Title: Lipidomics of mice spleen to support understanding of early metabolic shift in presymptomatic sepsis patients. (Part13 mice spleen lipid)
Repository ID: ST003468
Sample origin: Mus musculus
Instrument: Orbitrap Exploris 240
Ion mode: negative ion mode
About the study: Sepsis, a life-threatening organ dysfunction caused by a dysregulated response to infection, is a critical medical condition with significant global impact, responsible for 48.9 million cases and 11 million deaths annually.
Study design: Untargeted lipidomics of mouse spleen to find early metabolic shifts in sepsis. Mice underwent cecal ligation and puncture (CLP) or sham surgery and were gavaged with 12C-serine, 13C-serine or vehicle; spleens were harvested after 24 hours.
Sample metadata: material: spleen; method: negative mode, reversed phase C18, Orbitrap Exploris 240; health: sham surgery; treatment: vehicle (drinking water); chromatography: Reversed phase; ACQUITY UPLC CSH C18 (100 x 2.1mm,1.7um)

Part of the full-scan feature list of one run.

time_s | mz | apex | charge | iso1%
830 | 772.585 | 6.1e5 | 1 | 45
830 | 628.544 | 4.9e5 | - | -
830 | 1075.187 | 2.6e5 | 1 | 96
830 | 655.563 | 5.2e5 | 1 | 46
830 | 1389.007 | 1.6e5 | 1 | 126
831 | 871.662 | 1.4e6 | 1 | 58
831 | 1092.222 | 1.3e6 | - | -
831 | 859.690 | 1.3e6 | 1 | 55
831 | 1147.093 | 1.2e6 | 1 | 59
831 | 1091.222 | 1.2e6 | - | -
831 | 1101.253 | 1.1e6 | 1 | 84
831 | 567.088 | 8.3e5 | - | -
831 | 1173.225 | 6.1e5 | 1 | 50
831 | 803.105 | 5.3e5 | 1 | 73
831 | 1037.234 | 4.5e5 | - | -
831 | 1013.197 | 3.5e5 | - | -
831 | 939.644 | 3.2e5 | 1 | 45
831 | 927.677 | 3.1e5 | 1 | 39
831 | 1379.108 | 2.8e5 | 1 | 110
831 | 706.560 | 2.8e5 | - | -
831 | 569.086 | 2.8e5 | - | -
831 | 1114.227 | 2.5e5 | - | -
831 | 1398.031 | 2.2e5 | 1 | 106
831 | 980.614 | 2.2e5 | 1 | 70
831 | 493.242 | 2.1e5 | - | -
831 | 1074.601 | 1.7e5 | - | -
832 | 1145.093 | 1.0e6 | 1 | 101
832 | 461.116 | 7.8e5 | 1 | 40
832 | 990.646 | 7.8e5 | 1 | 60
832 | 1010.131 | 5.6e5 | 1 | 71
832 | 1009.131 | 5.4e5 | - | -
832 | 893.155 | 4.5e5 | 1 | 72
832 | 912.625 | 3.8e5 | 1 | 73
832 | 880.142 | 3.8e5 | - | -
832 | 984.630 | 3.2e5 | 1 | 52
832 | 953.590 | 3.1e5 | 1 | 76
832 | 798.600 | 2.8e5 | 1 | 62
832 | 1021.576 | 2.3e5 | 1 | 51
832 | 1414.158 | 1.8e5 | 1 | 112
832 | 1058.634 | 1.8e5 | 1 | 73
832 | 943.560 | 1.8e5 | - | -
832 | 226.966 | 1.6e5 | - | -
832 | 1103.185 | 1.6e5 | - | -
832 | 938.633 | 1.6e5 | - | -
832 | 1249.216 | 9.6e5 | 1 | 76
832 | 1247.218 | 6.9e5 | 1 | 109
832 | 1163.218 | 5.0e5 | 1 | 76
832 | 1269.229 | 5.0e5 | 1 | 66
832 | 1161.227 | 4.0e5 | - | -
832 | 299.002 | 1.7e5 | - | -
833 | 818.628 | 9.4e5 | 1 | 48
833 | 896.643 | 8.9e5 | 1 | 45
833 | 1263.138 | 8.4e5 | 1 | 120
833 | 1429.118 | 4.5e5 | 1 | 86
833 | 1279.296 | 2.7e5 | 1 | 75
833 | 964.633 | 2.2e5 | 1 | 51
833 | 1473.342 | 1.9e5 | - | -
834 | 758.591 | 1.0e6 | 1 | 51
834 | 1427.117 | 3.4e5 | - | -
834 | 1371.155 | 2.6e5 | 1 | 67
834 | 339.199 | 2.4e5 | - | -
834 | 1312.180 | 2.3e5 | - | -
834 | 1381.219 | 2.3e5 | 1 | 92
834 | 1303.213 | 2.2e5 | 1 | 109
834 | 219.845 | 2.0e5 | - | -
834 | 1193.223 | 1.8e5 | - | -
834 | 1354.200 | 1.6e5 | - | -
834 | 1356.193 | 1.6e5 | - | -
834 | 806.606 | 7.1e5 | 1 | 58
835 | 1336.197 | 1.1e6 | 1 | 121
835 | 1353.184 | 4.2e5 | - | -
835 | 514.892 | 2.5e5 | - | -
835 | 1351.176 | 1.8e5 | - | -
836 | 664.588 | 1.5e6 | 1 | 29
836 | 1037.234 | 1.4e6 | 1 | 82
836 | 1326.174 | 1.1e6 | 1 | 117
836 | 1012.201 | 8.3e5 | 1 | 87
836 | 1011.199 | 7.0e5 | - | -
836 | 803.105 | 6.4e5 | - | -
836 | 440.888 | 3.8e5 | - | -
836 | 871.690 | 3.6e5 | - | -
836 | 1386.170 | 3.1e5 | 1 | 84
836 | 1015.200 | 2.9e5 | - | -
836 | 576.862 | 2.4e5 | - | -
836 | 1071.168 | 2.4e5 | - | -
837 | 951.234 | 1.2e6 | - | -
837 | 952.234 | 1.2e6 | 1 | 86
837 | 298.047 | 1.1e6 | - | -
837 | 1101.189 | 1.0e6 | - | -
837 | 1273.305 | 9.9e5 | 1 | 114
837 | 1248.499 | 7.7e5 | - | -
837 | 203.074 | 6.9e5 | - | -
837 | 299.044 | 6.2e5 | - | -
837 | 935.112 | 5.8e5 | 1 | 63
837 | 1272.302 | 5.3e5 | - | -
837 | 1262.287 | 4.5e5 | - | -
837 | 1260.286 | 3.9e5 | 1 | 87
837 | 1362.292 | 3.6e5 | - | -
837 | 446.906 | 3.2e5 | - | -
837 | 521.083 | 1.3e6 | 1 | 49
837 | 1103.253 | 7.7e5 | 1 | 75
837 | 1346.225 | 7.2e5 | 1 | 118
837 | 1101.258 | 6.7e5 | 1 | 97
837 | 1366.138 | 4.0e5 | - | -
837 | 201.071 | 3.5e5 | - | -
837 | 1099.272 | 2.8e5 | - | -
838 | 1340.191 | 1.1e6 | 1 | 64
838 | 913.662 | 5.0e5 | 1 | 48
839 | 1203.174 | 1.5e6 | 1 | 104
839 | 1181.181 | 3.6e5 | - | -
839 | 1014.198 | 3.4e5 | - | -
839 | 671.099 | 3.1e5 | - | -
839 | 673.097 | 1.8e5 | - | -
839 | 1183.268 | 9.4e5 | 1 | 91
839 | 1240.140 | 2.7e5 | - | -
839 | 1112.309 | 1.7e5 | - | -
840 | 1277.100 | 1.1e6 | - | -
840 | 1194.161 | 1.1e6 | 1 | 71
840 | 1281.097 | 7.7e5 | - | -
840 | 1192.162 | 5.6e5 | 1 | 116
840 | 1202.192 | 4.9e5 | - | -
840 | 1184.131 | 3.6e5 | 1 | 69
840 | 1212.224 | 2.5e5 | - | -
840 | 1283.098 | 2.1e5 | - | -
840 | 1379.220 | 2.1e5 | 1 | 110
841 | 1180.177 | 6.3e5 | - | -
841 | 807.611 | 3.5e5 | - | -
841 | 311.169 | 4.2e5 | - | -
841 | 339.200 | 2.5e5 | - | -
841 | 820.643 | 2.5e5 | 1 | 59
841 | 1304.216 | 2.1e5 | - | -
841 | 951.750 | 2.0e5 | 1 | 50
842 | 995.077 | 5.6e5 | 1 | 86
842 | 1037.233 | 4.3e5 | 1 | 97
842 | 1131.134 | 2.1e5 | 1 | 78
842 | 1319.143 | 1.8e5 | 1 | 99
842 | 1042.085 | 1.6e5 | 1 | 60
842 | 1338.068 | 1.6e5 | 1 | 105
843 | 1154.163 | 1.1e6 | 1 | 98
843 | 1146.134 | 1.0e6 | 1 | 75
843 | 1126.209 | 6.9e5 | 1 | 87
843 | 1125.208 | 6.1e5 | - | -
843 | 1122.239 | 3.9e5 | 1 | 68
843 | 1330.040 | 3.9e5 | 1 | 97
843 | 1114.228 | 3.9e5 | - | -
843 | 1234.260 | 3.6e5 | 1 | 87
843 | 1233.262 | 2.7e5 | - | -
843 | 1321.140 | 2.6e5 | 1 | 54
843 | 1328.038 | 2.5e5 | 1 | 112
843 | 847.663 | 1.7e5 | - | -
843 | 1144.133 | 8.9e5 | 1 | 84
843 | 856.686 | 2.8e5 | - | -
844 | 637.589 | 3.3e5 | 1 | 44
844 | 749.134 | 1.7e5 | - | -
845 | 1206.261 | 1.3e6 | 1 | 106
845 | 1205.261 | 1.1e6 | - | -
845 | 1413.157 | 2.0e5 | 1 | 107
846 | 720.371 | 5.2e5 | 1 | 40
846 | 710.631 | 2.3e5 | 1 | 48
846 | 1407.123 | 1.6e5 | - | -
847 | 756.591 | 5.3e5 | 1 | 52
847 | 808.622 | 2.7e5 | 1 | 61
847 | 1270.071 | 2.5e5 | 1 | 80
847 | 668.575 | 2.3e5 | - | -
847 | 1279.297 | 2.0e5 | 1 | 84
847 | 1432.133 | 1.7e5 | 1 | 66
847 | 1483.142 | 1.7e5 | 1 | 84
847 | 1151.196 | 8.5e5 | 1 | 112
847 | 678.604 | 6.7e5 | 1 | 41
847 | 1156.186 | 4.2e5 | - | -
847 | 692.620 | 3.6e5 | 1 | 44
847 | 1214.127 | 3.5e5 | 1 | 105
847 | 1204.098 | 2.6e5 | 1 | 108
847 | 669.579 | 1.8e5 | 1 | 47
847 | 977.765 | 1.8e5 | 1 | 62
847 | 1268.071 | 1.7e5 | 1 | 108
848 | 1153.189 | 1.3e6 | 1 | 74
848 | 1229.204 | 9.9e5 | 1 | 111
848 | 1098.202 | 9.7e5 | - | -
848 | 1150.140 | 6.9e5 | - | -
848 | 1180.200 | 4.6e5 | 1 | 64
848 | 1206.101 | 3.7e5 | 1 | 73
848 | 935.112 | 3.2e5 | 1 | 92
848 | 1185.181 | 2.7e5 | 1 | 100
848 | 1305.214 | 2.1e5 | - | -
848 | 1225.222 | 2.0e5 | 1 | 95
849 | 1139.241 | 4.6e5 | 1 | 97
849 | 1149.146 | 3.8e5 | - | -
849 | 652.588 | 2.7e5 | 1 | 35
849 | 1140.107 | 2.4e5 | 1 | 84
849 | 1347.157 | 2.0e5 | - | -
849 | 1138.109 | 1.6e5 | - | -
849 | 832.646 | 5.4e5 | 1 | 53
849 | 910.659 | 4.1e5 | 1 | 77
849 | 1371.165 | 3.9e5 | 1 | 95
849 | 389.077 | 2.8e5 | - | -
849 | 1421.178 | 2.5e5 | 1 | 121
850 | 1243.238 | 7.2e5 | 1 | 75
850 | 1319.258 | 5.7e5 | 1 | 96
850 | 995.078 | 4.0e5 | 1 | 87
